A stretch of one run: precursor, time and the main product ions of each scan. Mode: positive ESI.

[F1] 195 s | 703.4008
Product m/z|Relative
111.0442|24
114.0916|388
115.0950|23
155.0701|270
156.0735|26
158.1175|999
159.1209|88
173.0807|29
459.2218|65
703.4007|249

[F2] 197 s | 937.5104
Product m/z|Relative
83.0496|23
111.0443|54
114.0915|400
115.0949|24
155.0701|313
156.0736|26
158.1174|999
159.1208|82
173.0807|78
217.1068|54
937.5103|179

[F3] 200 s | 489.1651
Product m/z|Relative
89.0603|27
103.0757|44
114.0916|45
123.0920|28
133.0863|22
145.0167|41
149.0709|41
155.0701|37
158.1174|57
163.0276|259
167.1176|25
181.0381|71
207.0539|42
251.0799|999
252.0834|102
255.0534|80
273.0642|384
274.0677|51
291.0747|113
317.0901|46
361.1166|354
362.1200|61
489.1647|887

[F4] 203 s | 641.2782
Product m/z|Relative
114.0923|8
333.0672|11
337.1263|17
345.1509|40
407.1735|9
493.2151|44
494.2288|13
519.1224|7
519.1944|200
520.1969|54
641.2786|999

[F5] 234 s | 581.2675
Product m/z|Relative
83.0497|80
111.0443|237
129.0547|65
149.0709|137
155.0702|999
156.0736|90
173.0808|237
175.0502|101
175.0866|60
193.0971|221
213.1018|126
215.1178|48
217.1071|152
231.1126|212
241.0968|100
259.1075|715
260.1107|118
261.1341|45
285.1228|61
303.1336|147
365.1698|81
433.2063|79
475.2063|86
495.2767|49
519.2338|44
537.2441|66
563.2595|55
581.2664|201

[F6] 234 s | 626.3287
Product m/z|Relative
83.0498|67
111.0443|190
129.0547|58
149.0709|135
155.0702|999
156.0736|101
173.0808|242
175.0503|81
175.0866|56
193.0972|225
213.1023|103
215.1179|52
217.1072|174
231.1125|188
241.0969|80
259.1076|978
260.1108|164
261.1337|65
285.1235|71
303.1338|182
365.1704|139
433.2070|112
475.2061|128
519.2332|62
537.2418|74
563.2590|75
581.2703|941
582.2734|361

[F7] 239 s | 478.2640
Product m/z|Relative
83.0497|35
89.0602|44
103.0756|29
111.0443|100
127.0755|24
129.0546|30
132.0551|28
133.0859|21
155.0701|859
156.0735|28
173.0808|209
217.1068|165
219.0762|37
261.1331|28
319.1723|76
320.1753|21
345.1534|22
389.1801|116
433.2065|999
434.2096|89
478.2589|151

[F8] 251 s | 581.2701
Product m/z|Relative
83.0496|96
111.0443|279
127.0753|41
129.0546|69
149.0709|137
155.0701|999
156.0734|97
173.0807|265
175.0500|125
175.0864|48
193.0970|202
213.1019|135
215.1176|57
217.1069|206
231.1124|265
232.1159|41
241.0967|80
259.1074|868
260.1107|168
261.1340|56
303.1333|187
347.1599|52
365.1704|89
433.2063|104
475.2061|90
519.2336|47
563.2590|52
581.2697|202

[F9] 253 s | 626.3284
Product m/z|Relative
83.0496|64
89.0601|45
111.0442|208
129.0546|69
149.0708|129
155.0701|999
156.0734|97
173.0807|268
175.0501|66
193.0969|183
213.1020|81
215.1177|46
217.1068|238
231.1124|200
241.0966|84
259.1073|868
260.1106|144
261.1333|70
285.1228|49
303.1334|181
347.1591|50
365.1700|117
433.2062|110
475.2059|112
519.2335|55
563.2579|59
581.2698|568
582.2726|229

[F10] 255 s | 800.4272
Product m/z|Relative
83.0502|33
89.0609|39
101.0609|25
111.0443|175
127.0770|36
129.0546|63
155.0701|999
156.0736|106
173.0807|350
199.0993|38
217.1068|645
218.1135|64
261.1330|218
262.1406|31
345.1609|33
389.1797|108
433.1484|30
433.2064|665
434.2098|157
477.2319|106
478.2460|24
605.2916|42
649.3055|356
650.3083|114
693.3434|38
694.3461|27
800.4236|55

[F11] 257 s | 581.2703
Product m/z|Relative
83.0496|74
89.0601|53
103.0757|63
111.0443|231
129.0546|78
149.0708|149
155.0701|999
156.0734|98
173.0808|252
175.0503|54
193.0970|205
213.1020|80
217.1069|206
231.1124|185
241.0968|94
259.1074|726
260.1107|123
261.1335|72
303.1335|159
347.1595|53
365.1702|110
433.2062|94
475.2059|88
519.2321|57
537.2419|54
563.2594|55
565.2845|54
581.2690|255

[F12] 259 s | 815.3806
Product m/z|Relative
83.0496|56
111.0442|219
129.0546|73
149.0708|199
155.0701|999
156.0735|87
173.0807|505
174.0840|46
175.0501|67
175.0868|60
193.0970|262
199.0991|44
213.1020|136
215.1178|41
217.1068|548
218.1101|54
231.1126|56
259.1074|342
260.1103|57
261.1330|89
303.1338|53
365.1701|234
366.1739|47
389.1801|123
433.2061|279
434.2093|60
581.2701|69
649.3039|59

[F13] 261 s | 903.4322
Product m/z|Relative
83.0496|63
111.0443|162
129.0546|50
149.0708|200
155.0701|999
156.0735|88
173.0807|319
175.0502|52
175.0865|59
193.0970|240
199.0961|36
213.1019|130
215.1177|44
217.1068|396
218.1101|40
231.1123|47
259.1074|283
260.1110|43
261.1329|106
303.1335|40
365.1702|169
366.1734|39
389.1800|56
433.2062|207
434.2095|56
581.2698|57
649.3055|108
650.3085|39

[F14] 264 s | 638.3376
Product m/z|Relative
83.0503|98
89.0609|103
99.0444|572
101.0601|225
103.0756|249
111.0443|389
112.0489|101
114.0921|46
123.0930|50
129.0548|196
149.0721|55
155.0702|999
156.0738|187
158.1186|46
173.0809|466
174.0867|135
175.0876|50
185.0825|49
186.0869|44
217.1067|547
218.1128|123
219.1141|88
261.1371|130
315.1479|100
389.1864|105
403.1925|52
433.2071|446
434.2144|80

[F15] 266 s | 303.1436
Product m/z|Relative
83.0496|95
87.0445|369
111.0443|70
113.0600|46
114.0915|25
127.0754|64
129.0548|41
137.0595|21
149.0708|58
155.0701|999
156.0735|98
259.1168|59
303.1432|238

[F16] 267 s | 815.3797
Product m/z|Relative
83.0496|54
111.0443|217
129.0546|73
149.0708|201
155.0701|999
156.0735|82
173.0807|541
174.0842|44
175.0502|62
175.0867|48
193.0971|280
213.1020|95
215.1179|53
217.1068|521
218.1102|46
231.1125|74
241.0964|58
259.1074|403
260.1107|69
261.1331|71
303.1336|72
365.1701|237
366.1728|47
389.1802|116
433.2064|235
434.2101|52
581.2693|52
649.3055|46

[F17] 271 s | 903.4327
Product m/z|Relative
83.0496|57
111.0442|181
127.0754|35
129.0546|50
149.0708|162
155.0700|999
156.0734|79
173.0806|281
175.0500|51
175.0866|47
193.0969|208
213.1018|85
215.1176|38
217.1067|377
218.1100|42
231.1124|72
241.0967|36
259.1072|326
260.1105|52
261.1328|102
303.1333|55
365.1700|181
366.1733|37
389.1799|49
433.2061|200
434.2097|46
581.2691|51
649.3052|98

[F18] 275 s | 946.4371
Product m/z|Relative
83.0497|57
89.0603|44
100.0761|49
107.0705|57
111.0443|230
128.0706|238
129.0548|57
149.0709|318
154.0860|48
155.0702|999
156.0736|82
173.0808|300
192.0766|190
193.0969|162
198.0758|71
217.1069|420
219.0764|228
236.1030|79
255.1335|148
259.1074|186
261.1330|111
303.1335|47
365.1703|183
389.1794|50
408.1760|189
409.1822|44
433.2063|179
649.3051|79

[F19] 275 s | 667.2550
Product m/z|Relative
83.0496|19
89.0602|34
103.0757|117
111.0443|65
129.0545|19
133.0860|18
147.1016|31
155.0701|380
156.0735|19
173.0808|162
195.0501|27
199.0960|16
200.2370|51
217.1069|174
219.0762|144
225.0426|120
227.0214|16
237.0860|18
251.0580|18
261.1328|44
281.1128|21
345.1528|18
389.1802|63
433.2062|62
477.2317|16
493.2158|28
519.1926|25
667.2581|999

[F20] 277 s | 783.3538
Product m/z|Relative
83.0496|105
101.0600|71
111.0443|507
129.0546|191
147.0648|54
149.0709|199
155.0701|999
156.0733|75
173.0807|514
174.0864|44
185.0806|151
193.0972|128
201.0759|51
213.1023|75
217.1068|427
218.1136|45
229.1069|127
247.0845|56
259.1076|145
273.0963|255
365.1691|91
389.1790|71
401.1801|257
402.1823|69
433.2063|176
617.2806|269
618.2817|119
783.3561|155

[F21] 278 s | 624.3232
Product m/z|Relative
83.0496|39
89.0602|65
103.0757|207
111.0443|126
113.0599|999
114.0633|69
127.0754|29
129.0548|46
133.0857|36
147.1015|63
155.0701|815
156.0735|86
173.0808|228
175.0966|88
199.0963|27
217.1069|322
218.1103|36
225.0427|288
226.0430|55
227.0215|47
251.0578|33
261.1329|117
329.1590|123
389.1802|62
433.2066|371
434.2096|96
477.2326|30
545.2587|28

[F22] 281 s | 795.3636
Product m/z|Relative
83.0496|60
101.0600|32
111.0443|195
127.0754|33
129.0546|67
149.0709|28
155.0701|999
156.0735|71
173.0807|559
174.0840|43
193.0969|44
199.0962|31
217.1068|410
218.1102|46
231.1125|28
251.0797|24
259.1073|101
261.1329|42
303.1337|28
345.1541|34
361.1167|27
389.1800|136
390.1837|23
433.2063|210
434.2095|49
605.2806|34
649.3056|51
650.3096|21

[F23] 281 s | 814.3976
Product m/z|Relative
83.0497|67
103.0757|84
111.0443|210
129.0547|73
149.0709|54
155.0701|999
156.0735|146
158.1175|64
173.0807|384
174.0843|69
193.0971|130
213.1022|61
217.1069|291
218.1105|70
227.0218|75
231.1123|94
241.0968|54
259.1073|363
260.1107|61
261.1331|56
303.1334|84
365.1695|68
389.1801|61
433.2063|106
434.2104|70
475.2072|62
797.3691|305
798.3721|150

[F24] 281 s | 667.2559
Product m/z|Relative
83.0496|13
89.0603|39
103.0757|131
111.0443|50
113.0599|12
129.0545|15
133.0859|21
147.1015|46
155.0702|230
156.0757|17
173.0808|106
175.0866|22
217.1069|109
218.1139|13
225.0427|229
226.0431|18
227.0221|36
251.0580|30
261.1329|24
295.0846|15
345.1541|11
389.1803|28
433.2061|46
493.2146|29
501.1830|13
519.2049|18
649.3067|20
667.2579|999

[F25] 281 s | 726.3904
Product m/z|Relative
83.0497|69
87.0445|110
103.0757|107
111.0443|287
115.0755|78
129.0546|114
143.0703|108
155.0701|999
156.0736|82
161.0807|176
173.0807|293
187.0963|461
188.1025|37
199.0963|36
217.1068|507
218.1103|53
227.0223|61
241.0373|46
249.1327|137
259.0489|45
261.1329|122
389.1798|84
403.1957|135
433.2065|613
434.2096|137
619.2953|46
649.3075|80
726.3906|100

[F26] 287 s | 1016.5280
Product m/z|Relative
83.0505|45
111.0443|154
127.0761|24
129.0561|42
155.0701|999
156.0739|84
173.0808|267
199.0997|34
217.1069|447
218.1130|42
261.1331|195
345.1609|30
389.1793|96
433.2067|404
434.2101|78
477.2327|92
605.2927|38
649.3055|280
650.3093|94
693.3472|32
865.4013|101
866.4113|63

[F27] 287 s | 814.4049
Product m/z|Relative
83.0496|44
87.0446|448
101.0601|33
102.0917|36
103.0758|40
111.0443|159
127.0753|28
129.0563|44
149.0812|31
155.0702|999
156.0736|90
173.0808|269
199.0960|33
217.1068|388
218.1098|42
261.1330|93
303.1433|125
304.1516|25
377.0884|51
378.0987|25
389.1794|54
433.2064|287
434.2096|80
477.2315|34
519.2417|60
594.1943|27
649.3060|86
650.3091|47

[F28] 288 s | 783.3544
Product m/z|Relative
83.0497|112
99.0455|69
101.0600|77
111.0443|487
129.0546|219
147.0650|62
149.0710|245
155.0701|999
156.0758|90
173.0808|577
175.0505|89
185.0808|235
193.0971|229
213.1053|89
217.1069|422
229.1067|137
231.1123|95
241.0972|60
259.1074|367
365.1704|252
401.1804|385
402.1839|84
433.2069|122
549.2452|70
617.2795|234
618.2844|101
765.3472|62
783.3531|149

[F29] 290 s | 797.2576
Product m/z|Relative
87.0445|86
111.0443|32
155.0701|214
163.0276|73
173.0808|49
181.0380|24
217.1070|70
251.0799|721
252.0833|68
255.0536|39
273.0641|185
291.0748|40
303.1436|27
317.0899|60
361.1166|999
362.1201|162
433.2067|50
471.1534|249
472.1567|61
577.2159|45

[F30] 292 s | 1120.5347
Product m/z|Relative
83.0497|64
111.0443|170
127.0758|40
129.0546|49
149.0711|130
155.0701|999
156.0734|119
173.0808|260
174.0865|35
175.0505|52
175.0867|57
193.0970|229
194.1005|39
213.1018|104
215.1211|35
217.1070|323
218.1106|39
259.1075|269
260.1106|74
261.1336|99
303.1337|37
365.1702|124
366.1806|36
389.1809|57
433.2060|139
434.2112|47
649.3076|59
650.3134|40

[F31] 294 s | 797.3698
Product m/z|Relative
83.0497|69
111.0443|195
127.0754|39
129.0547|67
149.0709|108
155.0702|999
156.0735|87
173.0808|248
175.0502|77
193.0972|174
213.1020|89
215.1177|48
217.1070|239
231.1126|178
241.0968|76
259.1075|645
260.1107|112
261.1337|52
285.1230|47
303.1336|180
347.1596|43
365.1702|103
389.1805|38
433.2064|86
475.2065|79
519.2328|53
649.3060|42
797.3690|139

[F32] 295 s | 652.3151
Product m/z|Relative
83.0496|84
84.0529|22
101.0600|26
111.0442|200
112.0476|63
113.0598|22
127.0753|49
129.0546|35
155.0701|999
156.0735|461
157.0750|193
158.0780|25
173.0807|218
174.0840|110
175.0860|53
199.0963|25
217.1068|246
218.1102|157
219.1120|106
390.1831|24
391.1856|31
435.2112|28
607.2852|52
608.2886|27
652.3140|112

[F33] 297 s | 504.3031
Product m/z|Relative
87.0445|22
95.0163|29
103.0757|999
104.0789|53
115.0755|31
135.0471|25
147.0470|63
147.1014|259
159.1015|33
163.0601|21
167.0553|23
181.0709|64
191.0732|46
207.0865|133
208.0872|24
251.1126|82
263.1124|31

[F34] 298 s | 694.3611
Product m/z|Relative
83.0497|72
101.0600|23
111.0443|165
127.0754|47
129.0547|29
155.0701|999
156.0735|103
173.0807|266
174.0839|32
199.0964|28
217.1068|286
218.1102|34
261.1328|47
389.1798|46
433.2068|45
605.2787|39
649.3060|243
650.3096|50
694.3530|65

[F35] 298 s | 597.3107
Product m/z|Relative
103.0767|7
111.0445|7
155.0701|14
173.0832|7
217.1069|8
389.2141|23
390.2243|5
597.3091|999

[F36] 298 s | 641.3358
Product m/z|Relative
103.0756|11
155.0701|14
173.0828|5
433.2415|13
641.3352|999

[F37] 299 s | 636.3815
Product m/z|Relative
87.0445|30
89.0602|46
95.0163|41
103.0757|999
104.0790|54
115.0755|41
117.0911|32
133.0859|26
147.0471|132
147.1014|258
155.0700|26
159.1014|33
165.0576|22
167.0552|22
181.0710|33
191.0731|61
207.0865|58
235.0992|28
251.1126|47
263.1127|28

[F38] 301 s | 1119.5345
Product m/z|Relative
83.0497|69
111.0443|183
127.0755|39
129.0547|60
149.0708|106
155.0701|999
156.0736|80
173.0808|290
175.0504|53
175.0870|55
193.0971|198
199.0963|38
213.1021|82
215.1179|32
217.1069|335
231.1126|76
241.0965|37
259.1074|338
260.1105|46
261.1329|90
303.1333|75
365.1701|155
389.1801|60
433.2061|150
434.2091|35
581.2684|47
649.3055|74
865.4053|29

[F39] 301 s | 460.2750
Product m/z|Relative
87.0454|30
89.0602|75
95.0171|22
99.0453|22
103.0757|999
104.0790|55
109.0317|29
113.0611|26
133.0862|45
135.0472|60
147.0472|65
147.1015|349
148.1049|31
155.0700|64
159.1034|22
163.0626|25
167.0573|24
173.0831|24
181.0709|69
197.0985|26
207.0866|159
208.0908|25
251.1163|48
263.1167|26

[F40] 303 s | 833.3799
Product m/z|Relative
83.0496|84
101.0600|57
111.0443|407
112.0474|26
123.0806|36
127.0755|32
129.0546|168
147.0650|52
147.0803|23
155.0701|999
156.0735|83
173.0807|415
174.0840|40
175.0750|48
185.0807|37
199.0961|39
217.1068|380
218.1102|40
229.1067|154
247.0963|25
261.1330|32
327.1426|21
345.1541|29
389.1799|93
433.2064|131
434.2099|28
649.3059|42
833.3763|712

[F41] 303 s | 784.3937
Product m/z|Relative
83.0496|56
89.0601|24
101.0601|93
103.0756|21
111.0443|146
114.0915|52
127.0755|28
129.0546|59
155.0701|999
156.0735|116
158.1174|65
173.0808|301
174.0845|31
199.0965|33
217.1069|310
218.1103|42
261.1328|105
389.1801|69
433.2064|110
434.2099|38
477.2317|42
605.2805|40
649.3057|88
650.3088|34
693.3322|165
694.3354|70

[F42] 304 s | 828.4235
Product m/z|Relative
83.0496|53
99.0444|53
101.0600|565
102.0633|26
111.0443|149
127.0753|32
129.0547|44
155.0701|999
156.0735|100
163.0962|41
173.0807|255
174.0837|30
199.0968|30
217.1068|393
218.1101|55
261.1328|86
317.1589|113
389.1797|57
433.2064|285
434.2102|76
477.2327|20
533.2578|41
649.3062|100
650.3092|45

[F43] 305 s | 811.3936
Product m/z|Relative
83.0497|52
89.0603|28
99.0443|30
101.0600|514
102.0633|29
103.0757|41
111.0443|147
123.0928|22
127.0751|43
129.0548|43
149.0710|38
155.0701|999
156.0736|91
163.0961|31
173.0807|220
199.0962|26
217.1068|355
218.1099|43
261.1328|74
317.1589|106
345.1600|22
389.1796|51
433.2066|223
434.2097|57
477.2402|22
533.2593|31
649.3061|72
650.3138|27

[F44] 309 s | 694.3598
Product m/z|Relative
83.0497|67
89.0601|27
101.0601|27
111.0443|175
112.0476|20
127.0754|49
129.0547|60
155.0702|999
156.0735|148
173.0808|284
174.0842|45
199.0966|37
217.1069|266
218.1104|52
261.1329|72
389.1803|43
401.1803|26
433.2069|44
605.2790|29
649.3061|102
650.3088|38

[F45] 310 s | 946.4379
Product m/z|Relative
83.0496|58
89.0602|29
107.0705|41
111.0443|181
127.0754|36
129.0546|45
155.0701|999
156.0735|86
173.0807|308
174.0841|27
199.0963|38
217.1068|400
218.1101|43
219.0761|440
220.0794|52
261.1329|82
263.1023|44
281.1126|69
325.1390|46
389.1801|67
433.2063|176
434.2094|40
435.1737|47
477.2318|22
649.3054|75
650.3096|28
929.4108|54
930.4147|34

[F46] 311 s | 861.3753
Product m/z|Relative
83.0496|68
107.0705|72
111.0443|250
129.0546|53
149.0709|391
155.0701|999
156.0735|86
173.0808|302
175.0502|71
175.0865|91
193.0970|319
213.1019|73
215.1179|50
217.1069|368
219.0761|460
220.0793|55
231.1126|72
241.0969|76
259.1074|357
261.1330|73
281.1130|63
303.1334|84
323.1132|70
365.1701|290
366.1735|62
433.2063|153
581.2700|64
861.3752|73

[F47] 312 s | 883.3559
Product m/z|Relative
83.0496|26
103.0768|11
111.0443|65
113.0610|14
127.0752|19
129.0546|19
155.0702|417
156.0734|24
173.0808|152
174.0863|13
199.0991|12
217.1070|147
218.1137|13
219.0761|52
261.1335|32
345.1599|14
389.1806|55
433.2065|84
434.2168|16
543.2508|12
561.2642|14
605.2850|17
649.3076|28
709.3156|20
710.3339|10
717.2986|12
735.2906|20
883.3572|999

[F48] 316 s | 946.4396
Product m/z|Relative
83.0496|66
89.0600|29
107.0706|46
111.0442|173
127.0753|41
129.0547|52
155.0701|999
156.0734|94
173.0807|312
174.0840|28
199.0963|32
217.1067|416
218.1099|46
219.0761|449
220.0795|53
261.1329|98
263.1026|39
281.1122|78
325.1391|54
389.1800|70
433.2062|207
434.2102|58
435.1736|60
649.3053|93
650.3110|38
651.2757|28
929.4103|65
930.4120|35

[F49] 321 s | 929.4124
Product m/z|Relative
83.0496|63
89.0601|30
101.0600|22
107.0705|44
111.0442|189
127.0753|41
129.0546|37
155.0700|999
156.0734|88
173.0807|291
174.0840|24
199.0963|34
217.1068|370
218.1101|38
219.0761|454
220.0793|54
261.1328|80
263.1021|46
281.1126|67
325.1388|71
347.1592|23
389.1800|61
433.2062|180
434.2096|40
435.1738|53
649.3058|70
650.3099|25
929.4106|24

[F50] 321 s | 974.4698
Product m/z|Relative
83.0496|48
107.0705|53
111.0443|167
127.0754|35
129.0546|52
155.0701|999
156.0735|83
173.0807|315
199.0965|37
217.1068|459
218.1102|46
219.0761|509
220.0793|59
261.1329|110
263.1023|47
281.1127|109
325.1388|72
389.1799|76
391.1474|35
433.2063|284
434.2098|60
435.1741|79
477.2323|36
607.2488|33
649.3057|141
650.3091|53
929.4116|84
930.4142|46

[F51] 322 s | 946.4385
Product m/z|Relative
83.0496|50
89.0601|31
107.0705|50
111.0443|182
127.0754|39
129.0546|33
155.0701|999
156.0735|79
173.0807|289
199.0963|37
217.1069|430
218.1102|49
219.0762|484
220.0794|57
261.1328|95
263.1024|45
281.1128|92
325.1390|74
389.1800|68
433.2064|240
434.2097|57
435.1744|70
477.2321|28
484.1817|32
649.3056|109
650.3090|32
929.4101|54
930.4154|30

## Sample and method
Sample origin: Homo sapiens
Mass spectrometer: Q Exactive
Preparation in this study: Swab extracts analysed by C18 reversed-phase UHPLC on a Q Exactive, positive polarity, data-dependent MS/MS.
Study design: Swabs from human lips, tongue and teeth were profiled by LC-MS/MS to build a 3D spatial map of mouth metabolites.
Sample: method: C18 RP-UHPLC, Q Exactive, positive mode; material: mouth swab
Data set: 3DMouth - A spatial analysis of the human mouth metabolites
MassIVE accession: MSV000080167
